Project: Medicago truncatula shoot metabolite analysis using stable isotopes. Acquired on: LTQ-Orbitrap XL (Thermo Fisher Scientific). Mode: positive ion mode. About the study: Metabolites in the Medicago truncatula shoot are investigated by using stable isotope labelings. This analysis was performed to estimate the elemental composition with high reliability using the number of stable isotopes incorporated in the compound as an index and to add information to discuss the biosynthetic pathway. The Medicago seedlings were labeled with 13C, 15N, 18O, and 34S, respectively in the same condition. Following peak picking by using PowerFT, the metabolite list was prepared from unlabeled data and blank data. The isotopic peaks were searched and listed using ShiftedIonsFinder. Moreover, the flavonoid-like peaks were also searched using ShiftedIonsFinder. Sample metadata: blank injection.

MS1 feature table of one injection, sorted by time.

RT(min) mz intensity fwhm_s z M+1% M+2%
42.06 503.283 1.6e4 24 - - -
42.06 299.258 1.2e4 17 - - -
42.06 270.683 1.1e4 38 - - -
42.06 409.755 1.1e4 17 - - -
42.06 801.291 8.6e3 13 - - -
42.10 524.307 1.2e4 79 - - -
42.10 468.377 1.2e4 27 - - -
42.10 852.597 9.1e3 9 - - -
42.14 495.223 3.0e4 13 - - -
42.14 553.511 1.1e4 24 - - -
42.14 439.194 1.0e4 20 - - -
42.14 613.641 9.4e3 15 - - -
42.14 228.196 9.3e3 19 - - -
42.17 467.262 1.2e4 15 - - -
42.17 606.349 1.1e4 11 - - -
42.21 170.097 2.8e4 340 - - -
42.21 212.632 1.9e4 62 - - -
42.21 397.755 1.5e4 198 - - -
42.21 445.225 1.3e4 127 - - -
42.21 346.223 1.3e4 32 - - -
42.21 143.107 1.3e4 88 - - -
42.21 462.271 1.1e4 107 - - -
42.21 508.312 1.0e4 11 - - -
42.21 139.076 8.2e3 15 - - -
42.24 464.286 1.2e4 26 - - -
42.24 585.289 1.1e4 24 - - -
42.24 761.517 1.1e4 21 - - -
42.24 195.102 1.1e4 9 - - -
42.24 522.292 1.0e4 34 - - -
42.24 331.321 1.0e4 38 - - -
42.24 464.250 9.8e3 24 - - -
42.28 789.548 1.3e4 80 - - -
42.28 153.091 9.8e3 11 - - -
42.28 512.307 9.6e3 21 - - -
42.35 729.471 1.8e4 371 - - -
42.35 735.428 1.5e4 21 - - -
42.35 265.217 1.3e4 59 - - -
42.35 299.258 1.1e4 26 - - -
42.35 265.253 1.0e4 11 - - -
42.35 125.071 9.8e3 22 - - -
42.35 345.152 9.5e3 24 - - -
42.35 781.621 9.5e3 19 - - -
42.39 279.232 2.8e4 581 - - -
42.39 855.501 1.9e4 125 - - -
42.39 761.646 1.5e4 340 - - -
42.39 399.766 1.2e4 19 - - -
42.39 601.349 1.1e4 72 - - -
42.39 801.281 8.9e3 30 - - -
42.42 719.487 1.9e4 420 - - -
42.42 188.609 1.1e4 620 - - -
42.42 620.365 1.1e4 32 - - -
42.42 339.142 1.0e4 30 - - -
42.42 460.291 9.9e3 19 - - -
42.46 406.244 1.8e4 226 - - -
42.49 354.285 3.2e4 11 - - -
42.49 408.260 1.3e4 23 - - -
42.49 215.126 1.2e4 26 - - -
42.49 155.143 1.1e4 64 - - -
42.49 501.268 1.0e4 30 - - -
42.49 688.492 9.3e3 13 - - -
42.49 807.570 9.1e3 21 - - -
42.53 576.618 1.2e4 19 - - -
42.53 109.101 1.0e4 21 - - -
42.53 910.529 8.8e3 17 - - -
42.57 430.390 1.9e4 13 - - -
42.57 356.719 1.1e4 25 - - -
42.57 624.360 1.0e4 75 - - -
42.60 758.537 1.3e4 21 - - -
42.60 188.605 8.5e3 21 - - -
42.64 396.223 1.6e4 378 - - -
42.64 651.443 1.2e4 47 - - -
42.64 721.503 1.1e4 49 - - -
42.64 576.583 1.0e4 11 - - -
42.64 587.305 9.9e3 8 - - -
42.67 404.265 1.5e4 96 - - -
42.67 487.216 1.3e4 130 - - -
42.67 325.238 1.2e4 15 - - -
42.67 475.216 1.2e4 138 - - -
42.67 197.081 1.2e4 40 - - -
42.67 608.365 1.2e4 42 - - -
42.67 647.393 1.2e4 33 - - -
42.67 608.624 1.2e4 32 - - -
42.67 377.292 1.1e4 43 - - -
42.67 311.147 1.1e4 58 - - -
42.71 723.482 1.6e4 419 - - -
42.71 137.096 1.4e4 32 - - -
42.71 291.196 1.3e4 61 - - -
42.71 782.596 1.2e4 32 - - -
42.71 548.307 1.2e4 38 - - -
42.71 630.385 7.9e3 19 - - -
42.74 747.518 2.5e4 456 - - -
42.74 511.252 1.3e4 159 - - -
42.74 860.539 1.1e4 17 - - -
42.74 242.100 1.1e4 38 - - -
42.74 793.569 1.0e4 32 - - -
42.74 141.959 8.7e3 15 - - -
42.74 295.152 8.3e3 21 - - -
42.78 851.548 2.0e4 243 - - -
42.78 169.086 1.5e4 177 - - -
42.78 111.081 1.5e4 21 - - -
42.78 255.159 1.4e4 52 - - -
42.78 810.602 1.3e4 49 - - -
42.78 910.530 1.0e4 17 - - -
42.78 622.344 9.5e3 44 - - -
42.81 589.284 1.3e4 52 - - -
42.81 634.381 1.2e4 29 - - -
42.85 758.596 1.5e4 42 - - -
42.85 270.683 1.4e4 21 - - -
42.85 613.641 1.1e4 17 - - -
42.85 415.259 1.1e4 54 - - -
42.85 329.269 1.0e4 48 - - -
42.85 645.310 1.0e4 13 - - -
42.85 153.091 9.7e3 29 - - -
42.88 566.318 1.7e4 434 - - -
42.88 411.199 1.2e4 84 - - -
42.88 468.377 1.1e4 27 - - -
42.92 390.249 1.2e4 32 - - -
42.92 778.672 1.1e4 68 - - -
42.92 501.268 1.1e4 13 - - -
42.92 526.287 1.0e4 15 - - -
42.92 807.560 9.6e3 38 - - -
42.92 457.241 9.2e3 17 - - -
42.95 778.538 1.7e4 480 - - -
42.95 440.268 1.3e4 60 - - -
42.95 851.758 1.3e4 40 - - -
42.95 255.232 1.2e4 77 - - -
42.95 408.260 1.2e4 17 - - -
42.95 743.487 1.1e4 21 - - -
42.95 227.128 1.1e4 34 - - -
42.95 378.249 9.5e3 19 - - -
42.98 699.488 2.9e4 57 - - -
42.98 165.114 2.0e4 736 - - -
42.98 368.218 2.0e4 232 - - -
42.98 434.239 1.5e4 556 - - -
42.98 748.524 1.3e4 21 - - -
42.98 431.189 1.2e4 54 - - -
42.98 144.077 9.1e3 10 - - -
43.02 758.600 1.5e4 17 - - -
43.02 478.302 1.5e4 133 - - -
43.02 404.320 1.4e4 70 - - -
43.02 553.511 1.2e4 25 - - -
43.02 346.223 1.1e4 37 - - -
43.02 800.675 9.5e3 15 - - -
43.09 230.140 2.3e4 600 - - -
43.09 412.272 1.7e4 272 - - -
43.09 285.225 1.5e4 242 - - -
43.09 692.514 1.4e4 83 - - -
43.09 381.236 1.2e4 25 - - -
43.09 522.292 1.2e4 25 - - -
43.09 801.294 1.0e4 44 - - -
43.09 613.320 9.3e3 21 - - -
43.12 782.603 1.4e4 50 - - -
43.12 810.602 1.2e4 17 - - -
43.12 374.218 1.2e4 70 - - -
43.12 139.076 1.2e4 52 - - -
43.12 513.268 1.1e4 72 - - -
43.12 807.570 1.1e4 27 - - -
43.12 860.540 1.0e4 15 - - -
43.12 435.251 1.0e4 33 - - -
43.12 635.393 1.0e4 41 - - -
43.16 550.323 1.9e4 398 - - -
43.16 397.755 1.4e4 98 - - -
43.16 409.220 1.2e4 19 - - -
43.16 590.354 1.2e4 46 - - -
43.16 282.251 1.2e4 15 - - -
43.16 852.598 8.3e3 15 - - -
43.20 320.256 1.1e4 8 - - -
43.20 236.144 9.9e3 25 - - -
43.20 477.232 9.6e3 23 - - -
43.23 702.508 1.9e4 321 - - -
43.23 410.239 1.5e4 71 - - -
43.23 167.034 1.3e4 10 - - -
43.23 221.637 1.3e4 50 - - -
43.23 846.551 1.2e4 56 - - -
43.23 402.249 1.2e4 19 - - -
43.23 508.312 1.0e4 25 - - -
43.23 469.205 9.0e3 25 - - -
43.26 464.286 1.1e4 27 - - -
43.26 278.191 1.0e4 27 - - -
43.26 754.539 9.9e3 17 - - -
43.30 736.486 1.0e4 12 - - -
43.33 408.260 1.3e4 29 - - -
43.33 423.199 9.4e3 45 - - -
43.33 332.207 9.2e3 14 - - -
43.33 446.275 9.1e3 31 - - -
43.33 361.277 8.7e3 23 - - -
43.36 622.381 1.3e4 67 - - -
43.36 688.492 1.2e4 93 - - -
43.36 736.513 1.1e4 23 - - -
43.36 761.516 9.7e3 18 - - -
43.36 780.618 9.4e3 12 - - -
43.36 105.042 8.3e3 12 - - -
43.36 284.147 8.0e3 29 - - -
43.43 612.637 1.8e4 392 - - -
43.43 346.286 1.4e4 140 - - -
43.43 607.621 1.3e4 48 - - -
43.43 593.382 1.2e4 33 - - -
43.43 585.289 1.1e4 20 - - -
43.43 439.195 1.0e4 57 - - -
43.43 417.241 9.6e3 12 - - -
